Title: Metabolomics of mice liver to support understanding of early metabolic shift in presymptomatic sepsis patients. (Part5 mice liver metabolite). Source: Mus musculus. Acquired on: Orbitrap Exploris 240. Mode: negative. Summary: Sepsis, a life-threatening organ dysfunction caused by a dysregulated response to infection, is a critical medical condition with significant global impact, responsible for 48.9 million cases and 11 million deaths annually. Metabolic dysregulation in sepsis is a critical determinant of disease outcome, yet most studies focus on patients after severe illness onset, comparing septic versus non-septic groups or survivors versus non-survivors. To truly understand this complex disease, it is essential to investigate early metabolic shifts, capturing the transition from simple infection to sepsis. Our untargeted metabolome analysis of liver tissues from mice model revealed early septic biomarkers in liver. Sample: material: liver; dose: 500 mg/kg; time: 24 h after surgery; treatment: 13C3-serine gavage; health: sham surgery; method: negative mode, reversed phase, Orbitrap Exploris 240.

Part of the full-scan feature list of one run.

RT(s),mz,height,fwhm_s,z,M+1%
95,71.014,6.1e4,4,-,-
95,390.870,5.9e4,4,-,-
95,319.948,4.5e4,4,-,-
95,227.937,4.5e4,2,-,-
96,125.018,1.8e5,4,-,-
96,177.913,9.6e4,3,-,-
96,159.011,6.2e4,3,-,-
96,222.910,6.1e4,3,-,-
96,232.939,5.3e4,4,-,-
97,339.838,1.1e5,6,-,-
97,228.081,9.5e4,3,-,-
97,164.836,1.2e5,6,-,-
97,183.848,9.1e4,6,-,-
97,187.861,6.8e4,4,-,-
97,185.845,6.5e4,4,-,-
97,238.858,5.5e4,4,-,-
97,207.051,5.0e4,4,-,-
97,189.858,4.9e4,4,-,-
98,257.819,1.0e5,15,-,-
98,133.906,5.8e4,3,-,-
99,219.845,2.1e5,15,-,-
99,221.842,1.3e5,14,-,-
99,255.822,1.1e5,14,-,-
100,161.850,2.6e5,12,-,-
100,163.847,2.5e5,11,-,-
100,209.834,2.3e5,11,-,-
100,219.863,1.8e5,12,-,-
100,144.923,1.7e5,3,-,-
100,173.926,1.6e5,3,-,-
100,119.908,1.3e5,3,-,-
100,238.875,1.3e5,12,-,-
100,85.946,1.2e5,3,-,-
100,195.811,1.2e5,12,-,-
100,213.873,1.0e5,11,-,-
100,148.879,9.2e4,12,-,-
100,228.846,8.9e4,12,-,-
100,165.844,8.5e4,11,-,-
100,265.890,8.2e4,11,-,-
100,283.856,7.6e4,11,-,-
100,199.805,7.5e4,12,-,-
100,101.934,7.1e4,3,-,-
100,230.843,6.3e4,13,-,-
100,115.921,6.2e4,4,-,-
100,130.936,5.3e4,3,-,-
100,99.926,5.3e4,3,-,-
100,240.872,5.1e4,13,-,-
100,157.863,4.9e4,11,-,-
100,134.895,4.8e4,3,-,-
100,285.853,4.7e4,13,-,-
100,163.897,4.7e4,3,-,-
100,217.902,4.6e4,8,-,-
100,210.879,4.3e4,12,-,-
100,179.842,4.2e4,7,-,-
100,295.882,3.7e4,10,-,-
101,129.867,1.3e5,12,-,-
101,189.870,1.1e5,12,-,-
101,275.919,6.5e4,12,-,-
101,242.888,5.8e4,12,-,-
101,141.912,5.1e4,20,-,-
101,122.894,4.2e4,17,-,-
103,187.874,1.8e5,11,-,-
103,143.884,8.0e4,10,-,-
103,102.934,7.3e4,67,-,-
103,220.909,5.3e4,12,-,-
103,155.910,4.2e4,12,-,-
103,171.879,3.9e4,10,-,-
105,229.874,2.0e5,13,-,-
105,201.136,1.9e5,4,-,-
105,334.838,4.3e4,8,-,-
105,180.900,1.4e5,20,-,-
105,239.903,1.2e5,28,-,-
105,307.856,1.1e5,27,-,-
105,231.871,6.9e4,13,-,-
105,344.866,6.2e4,16,1,19
105,656.715,5.8e4,9,1,28
105,326.830,5.1e4,4,-,-
105,453.787,4.3e4,12,-,-
105,98.907,4.2e4,4,-,-
105,275.880,4.0e4,13,-,-
105,212.882,3.9e4,19,-,-
105,153.900,3.7e4,8,-,-
106,336.859,1.2e5,28,1,13
106,182.897,5.0e4,16,-,-
107,230.115,1.6e5,4,-,-
107,223.902,1.3e5,12,-,-
107,179.936,1.2e5,13,-,-
107,293.885,9.7e4,10,-,-
107,252.916,6.5e4,12,-,-
107,352.853,5.9e4,11,-,-
107,169.907,5.9e4,12,-,-
107,145.881,4.9e4,12,-,-
107,463.794,4.3e4,11,-,-
107,315.864,4.3e4,12,-,-
107,498.785,4.2e4,11,1,26
108,163.941,1.8e5,20,-,-
108,123.902,1.6e5,19,-,-
108,153.912,1.4e5,12,-,-
108,133.907,9.9e4,16,-,-
108,248.904,9.2e4,12,-,-
108,123.878,9.0e4,12,-,-
108,91.912,7.2e4,14,-,-
108,303.913,6.6e4,12,-,-
108,85.946,5.4e4,3,-,-
108,125.899,4.9e4,14,-,-
108,126.874,3.8e4,6,-,-
108,322.045,1.6e5,3,-,-
108,101.941,1.3e5,19,-,-
109,143.935,1.1e5,18,-,-
109,103.920,7.4e4,6,-,-
109,146.931,4.1e4,16,-,-
110,328.982,2.5e5,4,-,-
110,251.973,2.3e5,3,-,-
110,361.136,1.8e5,3,-,-
110,126.881,1.4e5,5,-,-
110,330.072,1.4e5,3,-,-
110,240.937,1.4e5,3,-,-
110,582.866,1.3e5,3,1,26
110,307.000,1.1e5,3,-,-
110,373.927,1.1e5,3,-,-
110,252.962,1.1e5,3,-,-
110,241.945,1.0e5,3,-,-
110,653.940,1.0e5,3,-,-
110,374.987,9.1e4,3,-,-
110,188.941,9.1e4,11,-,-
110,242.934,8.8e4,3,-,-
110,258.999,8.7e4,3,-,-
110,318.953,8.6e4,3,-,-
110,273.972,8.0e4,3,-,-
110,158.908,7.6e4,6,-,-
110,242.015,6.9e4,3,-,-
110,253.971,6.9e4,3,-,-
110,213.918,6.6e4,4,-,-
110,208.972,6.5e4,3,-,-
110,243.941,6.0e4,3,-,-
110,319.961,5.9e4,3,-,-
110,407.932,5.9e4,3,-,-
110,378.929,5.8e4,3,-,-
110,232.041,5.5e4,3,-,-
110,89.941,5.3e4,3,-,-
110,349.058,5.3e4,3,-,-
110,303.005,5.2e4,3,-,-
110,185.947,5.1e4,11,-,-
110,329.989,5.0e4,3,-,-
110,87.925,5.0e4,4,-,-
110,417.938,5.0e4,3,-,-
110,276.913,5.0e4,4,-,-
110,284.992,4.9e4,3,-,-
110,436.032,4.8e4,3,-,-
110,205.968,4.8e4,3,-,-
110,416.142,4.8e4,4,-,-
110,218.013,4.6e4,3,-,-
110,143.952,4.6e4,6,-,-
110,157.931,4.2e4,6,-,-
110,138.907,4.2e4,15,-,-
110,264.951,3.9e4,3,-,-
110,234.007,3.6e4,3,-,-
110,170.871,1.4e5,16,-,-
110,136.910,1.3e5,16,-,-
110,232.931,1.2e5,11,-,-
110,128.878,1.0e5,4,-,-
110,276.139,7.9e4,3,-,-
110,187.861,7.8e4,13,-,-
110,278.910,4.8e4,3,-,-
110,175.942,4.2e4,11,-,-
110,193.877,3.7e4,9,-,-
111,304.034,1.2e5,3,-,-
111,149.887,3.8e4,10,-,-
112,701.192,1.2e5,2,1,33
112,764.132,9.1e4,2,1,61
112,754.103,6.8e4,2,1,36
112,779.208,5.5e4,2,-,-
112,719.134,5.2e4,3,-,-
112,728.210,4.0e4,5,-,-
112,463.794,4.3e4,6,-,-
113,323.029,1.2e5,3,-,-
113,511.793,1.0e5,8,1,27
113,465.787,9.5e4,6,-,-
113,381.091,5.9e4,2,-,-
113,494.790,5.3e4,24,1,28
113,162.893,4.7e4,21,-,-
114,219.863,1.3e5,6,-,-
114,293.885,1.0e5,4,-,-
114,238.875,9.3e4,6,-,-
114,248.904,7.6e4,6,-,-
114,348.026,6.4e4,2,-,-
114,213.873,6.4e4,6,-,-
114,275.919,6.2e4,5,-,-
114,303.913,6.2e4,6,-,-
114,220.909,5.5e4,6,-,-
114,352.853,4.8e4,6,-,-
114,656.715,4.1e4,4,-,-
115,272.173,1.5e5,3,-,-
115,257.914,6.4e4,32,-,-
115,210.885,5.3e4,10,-,-
115,272.958,2.3e5,2,-,-
115,258.978,2.0e5,2,-,-
115,304.984,1.6e5,2,-,-
115,305.992,1.5e5,3,-,-
115,164.836,1.3e5,8,-,-
115,463.923,1.2e5,2,-,-
